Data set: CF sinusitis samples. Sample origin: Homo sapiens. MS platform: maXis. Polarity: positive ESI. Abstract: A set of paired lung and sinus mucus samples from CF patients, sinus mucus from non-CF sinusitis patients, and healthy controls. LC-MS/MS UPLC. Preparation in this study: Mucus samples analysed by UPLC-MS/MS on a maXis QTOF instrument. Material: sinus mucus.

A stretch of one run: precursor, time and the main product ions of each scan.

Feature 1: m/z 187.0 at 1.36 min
98.0 32
105.9 31
106.0 28
108.5 33
109.0 33
116.0 31
116.9 51
117.0 39
118.0 31
118.1 37
119.0 31
125.0 40
125.0 28
126.0 29
134.0 99
134.5 35
134.9 40
137.0 31
138.1 30
140.0 31
143.5 53
144.0 64
145.9 33
149.0 30
151.0 29
153.0 100
153.0 42
155.0 27
157.0 39
159.0 86
163.0 28
166.5 28
170.5 29
175.0 29
178.9 28
187.0 33

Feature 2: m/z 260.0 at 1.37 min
98.0 40
99.0 38
107.0 46
109.0 42
116.0 80
116.9 36
125.0 43
133.9 39
134.0 70
134.5 37
134.9 40
143.5 49
144.5 41
146.9 39
148.4 41
155.9 40
159.0 34
162.9 37
164.0 42
172.9 45
177.9 43
194.9 66
198.9 54
199.9 76
200.0 44
200.9 88
201.4 40
214.9 38
217.4 48
218.9 100
227.0 38
232.9 40
248.9 35
253.0 36
255.0 58
257.9 70

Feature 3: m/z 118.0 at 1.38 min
89.0 100
98.0 78
101.9 41
115.0 91
118.1 38

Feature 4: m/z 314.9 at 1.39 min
157.9 34
162.9 36
175.0 29
198.0 31
209.9 33
212.9 31
226.4 32
228.9 34
239.9 31
245.9 32
258.9 37
259.9 34
260.9 46
260.9 56
261.4 41
263.9 53
267.9 39
270.4 34
270.9 30
270.9 62
273.9 45
276.4 40
276.9 100
277.9 33
278.9 85
282.9 30
284.1 30
291.0 35
291.4 34
292.9 34
295.9 32
296.9 54
297.1 38
297.9 31
300.9 32
314.9 49

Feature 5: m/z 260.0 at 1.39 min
98.0 45
98.0 34
99.0 42
107.0 74
116.9 35
123.1 38
125.0 83
133.7 38
134.0 100
134.5 60
135.0 35
141.9 38
143.0 39
143.5 39
173.0 63
173.5 43
174.0 45
177.4 43
182.9 34
193.1 38
194.9 53
198.9 49
198.9 35
198.9 70
200.9 56
201.9 35
206.9 39
213.8 44
217.9 38
219.0 37
230.4 36
234.9 56
236.9 61
239.9 36
244.0 38
255.0 38

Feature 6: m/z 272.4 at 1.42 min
134.9 85
149.1 63
168.9 48
171.0 50
173.9 64
175.0 90
178.9 65
186.9 65
189.0 50
190.9 52
191.9 64
194.9 55
200.0 60
203.9 49
204.9 61
211.9 61
212.9 57
215.9 59
216.5 62
216.9 48
219.9 51
223.9 57
224.9 52
226.4 57
230.9 100
231.1 58
232.9 75
233.9 57
239.9 56
255.4 68
256.0 58
259.9 55
260.9 57
261.5 53
269.9 56
270.9 49

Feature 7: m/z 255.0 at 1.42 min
102.0 23
105.1 30
113.0 30
117.0 26
150.1 25
168.9 43
175.0 24
177.4 26
177.9 23
183.9 28
185.9 40
191.9 27
194.9 34
195.9 26
196.9 31
198.9 75
199.9 55
200.9 55
201.9 30
203.9 29
203.9 29
216.9 100
216.9 47
218.9 36
219.9 24
221.9 26
230.9 29
233.4 28
234.9 92
235.9 49
236.1 25
236.9 97
238.9 37
240.4 24
241.4 29
241.9 32

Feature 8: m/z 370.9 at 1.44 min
180.9 56
188.9 55
199.0 100
203.1 54
232.9 66
248.6 64
256.9 57
258.5 63
258.9 58
259.0 67
266.9 56
272.4 54
273.9 65
274.4 56
280.9 60
283.3 59
291.5 53
292.4 54
298.4 68
298.5 54
305.5 57
305.9 65
306.9 60
310.4 58
311.0 58
315.9 61
318.5 52
321.9 58
328.9 65
329.9 99
330.9 80
334.9 56
352.9 61
354.9 90
362.3 56
370.9 68

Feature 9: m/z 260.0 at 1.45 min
101.0 30
107.0 39
116.0 74
119.0 41
125.0 37
134.0 74
136.9 41
143.0 43
154.0 34
155.1 34
156.4 39
164.9 31
170.0 31
173.0 34
173.9 39
176.9 41
182.9 37
184.0 34
186.9 34
194.9 33
195.9 37
198.9 42
200.9 45
208.4 39
214.0 44
218.9 88
219.9 30
220.4 33
230.9 78
235.9 35
236.9 33
236.9 100
248.9 37
250.9 36
255.0 52
257.0 31

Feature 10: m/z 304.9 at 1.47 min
99.0 40
153.0 28
162.9 31
185.1 35
196.9 36
218.9 28
222.9 32
222.9 32
224.9 35
227.9 37
230.9 40
231.9 41
232.9 31
233.9 44
236.9 30
237.4 40
237.9 56
238.4 35
239.0 28
239.5 34
240.0 35
244.9 30
245.9 81
246.9 30
247.2 44
256.9 40
260.9 32
263.9 100
264.9 30
265.7 27
268.9 31
271.9 35
277.9 31
286.4 30
296.9 41
299.9 34

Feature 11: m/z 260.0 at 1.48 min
102.0 27
107.0 27
116.0 34
125.0 31
125.5 48
134.0 50
134.5 36
134.9 47
136.9 28
141.0 33
143.0 35
144.0 29
172.4 28
173.0 30
184.0 27
193.0 28
195.9 28
198.9 32
200.9 56
201.0 31
201.5 30
202.9 30
208.4 27
212.9 50
216.9 28
220.9 30
227.5 38
230.9 52
233.5 32
234.9 27
235.0 28
236.9 100
238.0 49
238.4 31
243.0 29
255.0 37

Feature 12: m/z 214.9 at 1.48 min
93.1 57
98.0 55
100.0 44
101.0 45
107.0 50
108.0 67
118.9 45
121.0 54
123.0 67
125.0 53
125.5 50
126.0 56
127.9 56
128.5 51
132.9 68
134.0 91
139.0 58
141.0 60
141.0 50
143.0 53
145.0 58
154.0 43
157.0 50
157.9 65
159.0 55
159.0 92
162.0 58
168.9 100
169.9 51
174.0 61
175.0 56
177.5 44
182.9 52
192.0 49
200.9 43
205.0 53

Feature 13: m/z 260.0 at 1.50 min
106.4 20
116.0 48
125.0 55
126.0 21
134.0 70
134.5 37
135.0 20
135.0 20
143.0 38
144.0 21
146.0 23
164.0 49
166.1 24
170.4 21
173.0 23
173.9 29
180.4 24
183.0 33
197.9 22
198.9 40
200.9 35
202.5 27
203.4 27
206.4 25
207.4 29
208.4 43
212.9 39
212.9 28
216.9 22
218.9 34
221.9 28
236.9 100
239.4 22
253.0 25
254.0 21
256.0 20

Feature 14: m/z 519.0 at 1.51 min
77.7 49
131.0 49
197.0 44
278.1 50
347.9 46
358.9 51
360.1 62
373.9 53
382.9 60
386.5 45
386.8 41
389.9 50
396.9 53
397.8 47
400.3 40
404.5 47
405.9 44
420.9 57
424.5 54
425.8 47
426.8 100
431.4 48
432.3 51
433.9 49
437.2 45
440.9 45
442.5 88
449.3 39
451.5 58
452.0 59
462.8 39
480.5 94
496.8 46
498.5 43
507.5 62
508.0 59

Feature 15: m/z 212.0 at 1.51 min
89.0 9
96.0 11
97.0 8
98.0 30
98.5 9
99.0 10
107.0 29
107.5 9
116.0 39
116.5 9
121.0 10
125.0 58
125.9 10
126.0 9
126.0 9
134.0 100
134.9 18
135.0 10
136.9 9
137.4 8
139.1 8
141.0 15
143.0 32
145.5 11
146.0 10
147.5 8
151.0 13
157.0 9
164.0 28
164.1 10
171.0 10
173.0 30
177.0 15
178.5 9
187.0 23
194.9 23

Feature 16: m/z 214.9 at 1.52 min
89.0 59
89.4 62
89.9 59
89.9 56
98.0 57
101.0 63
107.0 100
116.9 50
118.0 62
121.0 74
126.0 57
134.0 53
134.5 53
135.0 68
136.0 51
138.9 50
140.9 68
141.0 70
143.0 57
145.0 62
146.1 55
157.0 50
163.1 56
164.0 53
164.9 59
165.0 59
166.0 63
168.9 52
175.0 50
177.0 54
182.4 65
194.9 64
200.9 74
202.0 70
214.9 50
215.0 50

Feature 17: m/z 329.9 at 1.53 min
155.9 60
157.0 52
182.9 46
186.9 55
209.9 46
213.4 62
214.0 47
214.9 54
223.9 50
227.9 62
230.9 55
245.9 65
251.9 57
253.5 60
257.0 57
260.1 56
260.9 77
262.9 50
264.9 45
266.9 46
270.9 52
271.4 62
272.9 59
279.4 48
279.9 47
286.1 53
290.9 67
291.4 48
291.5 46
294.4 68
295.2 52
298.9 47
301.9 46
313.2 46
316.9 62
329.9 100

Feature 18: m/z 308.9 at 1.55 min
129.1 50
200.5 66
213.9 47
214.9 66
222.4 78
228.9 69
229.9 53
230.9 57
231.9 48
232.9 47
238.9 54
239.0 48
242.9 47
243.1 46
245.5 44
245.9 55
245.9 53
250.9 44
251.5 45
252.9 44
254.9 54
259.4 44
260.9 54
261.0 41
266.9 47
268.9 44
270.4 53
273.9 54
282.4 61
286.9 46
289.0 42
290.9 100
292.9 80
294.4 43
308.9 50
309.1 47

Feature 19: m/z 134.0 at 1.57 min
89.0 45
89.9 22
98.0 60
98.3 9
103.1 13
107.0 48
108.2 17
108.8 18
116.0 73
116.9 26
117.0 5
117.1 14
117.9 8
118.8 2
120.1 20
120.9 25
123.0 22
124.9 18
125.0 69
125.5 18
125.6 7
127.3 5
127.3 14
128.6 8
134.0 100

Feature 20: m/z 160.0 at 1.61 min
89.9 33
98.0 40
100.0 28
101.9 100
115.1 47
116.9 28
117.0 34
118.5 36
120.9 35
129.0 31
132.9 10
134.9 17
138.0 32
140.0 38
144.0 37
149.0 28
150.0 33
160.0 21

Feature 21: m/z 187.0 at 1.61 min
98.0 36
98.0 59
99.0 36
100.0 37
101.0 30
105.0 29
107.5 29
116.0 35
116.5 29
116.9 30
118.8 42
120.1 30
122.0 37
125.0 41
125.5 36
126.0 37
127.0 57
129.0 32
131.0 41
134.0 35
134.5 100
134.5 36
135.0 30
143.0 70
143.5 33
144.0 87
144.5 34
153.0 30
159.0 51
165.0 34
168.9 32
171.0 32
173.0 31
175.0 81
175.0 34
177.0 59

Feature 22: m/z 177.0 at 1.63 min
92.1 16
98.0 17
101.9 19
110.5 17
116.9 19
118.5 18
118.9 12
121.0 31
122.9 40
124.0 18
124.9 9
126.0 21
130.9 14
134.0 18
134.9 19
139.0 45
140.0 11
141.0 60
142.0 12
143.0 21
151.0 17
152.0 18
153.0 11
153.3 7
154.0 15
157.0 72
157.0 18
158.0 38
159.0 100
159.9 18
164.0 13
166.9 17
169.0 24
175.0 73
176.8 7
177.0 29

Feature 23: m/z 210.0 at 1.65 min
89.0 44
98.0 49
107.0 23
114.1 22
116.0 58
116.9 39
119.4 23
121.0 33
122.9 61
125.0 94
132.0 19
134.0 100
134.5 20
134.9 30
135.0 20
136.5 20
136.9 23
139.0 20
141.0 24
143.0 18
143.0 31
153.0 20
155.5 30
159.0 27
160.9 19
167.9 20
169.0 19
170.0 22
173.0 27
175.0 26
177.0 36
177.9 22
178.9 21
187.0 19
194.9 22
195.0 22

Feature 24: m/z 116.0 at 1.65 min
89.0 95
98.0 53
98.0 78
111.0 84
113.1 61
115.9 100

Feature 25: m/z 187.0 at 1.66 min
98.0 41
98.0 48
98.0 53
100.9 43
101.0 50
105.9 44
107.5 59
109.0 58
114.0 57
115.9 46
116.5 85
116.9 67
117.0 46
120.9 45
121.0 47
125.0 62
125.5 62
134.0 75
134.9 92
135.5 64
136.9 54
138.0 48
139.0 44
140.8 43
141.0 93
143.0 58
143.1 60
143.5 47
150.0 47
151.0 46
153.0 49
159.0 46
164.5 51
171.0 100
175.0 48
177.0 88

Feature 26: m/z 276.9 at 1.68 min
98.1 48
134.9 100
135.1 43
136.9 45
140.9 49
141.0 41
153.0 46
153.9 44
172.0 42
174.9 43
178.9 46
179.1 42
181.0 72
183.9 53
193.9 43
194.9 72
195.9 70
208.4 49
212.9 46
213.0 45
213.9 51
214.4 50
217.1 45
219.9 48
230.9 76
234.4 56
235.0 44
235.9 69
238.5 57
239.9 44
242.0 41
248.9 44
251.9 53
253.0 42
259.1 47
266.9 57

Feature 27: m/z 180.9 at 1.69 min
98.0 29
98.0 22
98.9 19
99.1 4
100.9 18
102.0 46
104.0 21
114.0 62
116.9 100
118.9 23
118.9 23
120.7 22
123.0 31
128.9 16
132.0 20
134.1 12
134.9 29
137.0 23
137.4 5
139.0 18
141.0 20
151.0 18
153.0 45
159.0 27
160.0 27
160.9 20
169.0 11
177.0 33
178.6 15
180.9 27
181.1 23

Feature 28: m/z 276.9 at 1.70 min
46.4 35
134.9 43
142.0 35
153.0 68
162.9 31
164.9 38
171.0 59
175.9 32
176.5 47
181.9 33
183.9 37
185.9 34
189.0 33
191.9 36
194.9 38
195.9 41
198.9 31
199.0 59
200.9 43
204.4 38
210.9 34
211.0 34
212.9 30
212.9 49
217.0 40
217.0 39
218.9 34
218.9 33
223.9 37
228.9 35
230.9 100
237.0 35
240.1 30
248.9 57
267.0 45
272.4 30

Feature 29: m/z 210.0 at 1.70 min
89.0 33
98.0 56
107.0 71
111.0 49
116.0 49
116.5 24
121.9 30
122.9 56
123.0 23
125.0 68
125.5 33
134.0 100
134.9 21
139.0 22
139.9 23
141.0 60
141.0 24
142.0 26
143.0 73
143.5 47
146.0 44
151.0 25
155.0 54
159.0 35
162.0 25
162.9 23
164.0 49
165.9 21
170.9 27
171.5 24
173.0 24
177.0 40
178.9 24
178.9 24
187.9 21
194.9 38

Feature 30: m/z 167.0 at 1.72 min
101.0 35
107.6 25
107.7 21
108.5 59
109.0 55
111.0 38
116.9 30
116.9 52
117.9 58
118.0 49
121.0 42
121.5 52
125.0 52
125.5 32
126.0 54
134.0 100
134.9 82
138.6 35
140.0 20
158.0 34

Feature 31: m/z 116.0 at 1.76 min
98.0 100
98.0 74
111.0 79

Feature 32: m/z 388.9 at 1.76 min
149.0 59
168.4 50
221.9 56
222.9 59
230.9 94
240.9 61
244.4 49
247.9 60
253.4 52
261.4 65
263.1 51
266.9 48
267.9 47
269.9 56
273.9 52
275.4 54
276.9 100
284.9 69
288.9 55
290.9 45
292.9 60
292.9 48
299.9 51
306.8 65
309.9 49
314.9 58
318.9 55
321.4 46
321.9 56
323.4 54
332.9 48
334.9 69
337.4 47
344.5 48
354.9 56
355.9 46

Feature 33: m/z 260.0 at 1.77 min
98.0 43
107.0 39
116.0 85
125.0 77
134.0 96
134.5 32
135.5 29
141.0 30
142.0 29
143.0 33
145.0 29
146.0 29
156.9 29
158.9 30
160.9 29
173.9 38
176.9 32
176.9 29
177.0 33
191.9 34
194.9 42
196.9 29
196.9 31
198.9 39
200.9 61
201.9 32
208.9 29
216.4 32
218.9 60
220.4 30
234.9 44
235.9 34
237.0 100
243.9 32
252.0 32
255.0 45

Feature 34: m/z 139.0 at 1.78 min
98.5 96
116.9 66
118.9 26
134.9 100

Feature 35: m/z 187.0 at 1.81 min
98.0 29
98.0 37
99.0 35
100.9 30
101.0 35
103.1 33
107.0 37
110.0 33
114.0 46
116.0 34
116.5 39
116.9 54
117.9 37
121.0 40
125.0 62
126.0 100
126.1 43
126.1 32
127.0 30
134.0 64
135.0 43
143.0 39
143.5 37
144.0 29
145.9 31
153.0 40
157.0 33
158.0 34
159.0 56
162.0 45
167.0 33
171.0 34
174.0 29
174.9 31
177.0 34
187.0 64

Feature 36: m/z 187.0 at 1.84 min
51.5 36
90.0 47
98.0 67
101.0 30
107.0 32
108.0 33
116.0 54
116.9 35
117.0 42
119.0 62
120.9 34
122.9 33
123.0 53
125.0 75
126.0 38
134.0 37
134.5 40
134.9 45
135.0 38
136.0 45
136.0 44
139.0 31
141.0 58
143.5 45
144.0 36
146.0 31
146.9 31
147.0 32
147.5 42
148.0 33
153.0 40
159.0 100
175.0 35
175.0 33
177.0 31
187.0 32

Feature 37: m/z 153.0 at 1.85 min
102.5 19
104.9 15
107.1 15
115.9 10
116.9 100
117.2 11
117.9 15
118.1 14
118.9 13
119.2 5
120.9 10
121.1 15
134.0 19
134.9 98
135.1 20
135.9 18
136.1 21
136.9 19
137.2 5
151.1 21
153.0 24

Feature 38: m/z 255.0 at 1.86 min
89.0 32
113.0 31
134.9 38
157.0 35
161.0 29
165.9 31
166.9 30
173.1 29
177.9 32
181.9 56
183.9 38
185.9 34
191.9 38
193.0 31
194.9 32
198.9 39
200.9 100
201.9 32
216.9 67
217.0 32
217.9 31
218.9 51
220.9 35
221.9 38
230.9 36
231.4 30
231.9 37
233.4 35
234.9 54
236.0 68
236.9 36
239.9 40
240.9 42
249.9 29
253.0 56
255.0 54

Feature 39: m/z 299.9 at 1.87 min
140.9 56
158.9 39
179.1 45
184.9 44
185.9 54
186.9 65
194.9 100
198.0 56
211.4 63
212.9 53
216.9 47
221.9 56
230.9 54
230.9 95
232.9 41
233.0 56
236.9 49
242.4 42
244.4 48
245.9 80
248.9 47
250.9 51
251.9 44
254.9 54
258.9 39
259.9 47
260.4 61
261.4 51
267.8 73
269.5 66
269.9 60
277.9 42
279.9 52
291.9 62
292.9 42
297.9 57

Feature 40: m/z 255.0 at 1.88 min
98.0 32
114.0 26
118.0 25
149.9 26
152.9 26
158.9 35
177.9 25
179.0 29
179.4 32
183.9 41
186.9 28
187.0 50
191.9 26
193.4 27
194.9 31
195.9 40
198.9 54
200.9 39
201.9 28
202.0 30
203.9 30
203.9 31
205.0 26
209.4 28
213.9 54
216.9 45
218.9 93
221.9 38
230.9 66
231.0 31
233.0 26
235.0 70
235.9 56
237.0 100
249.0 26
255.0 29
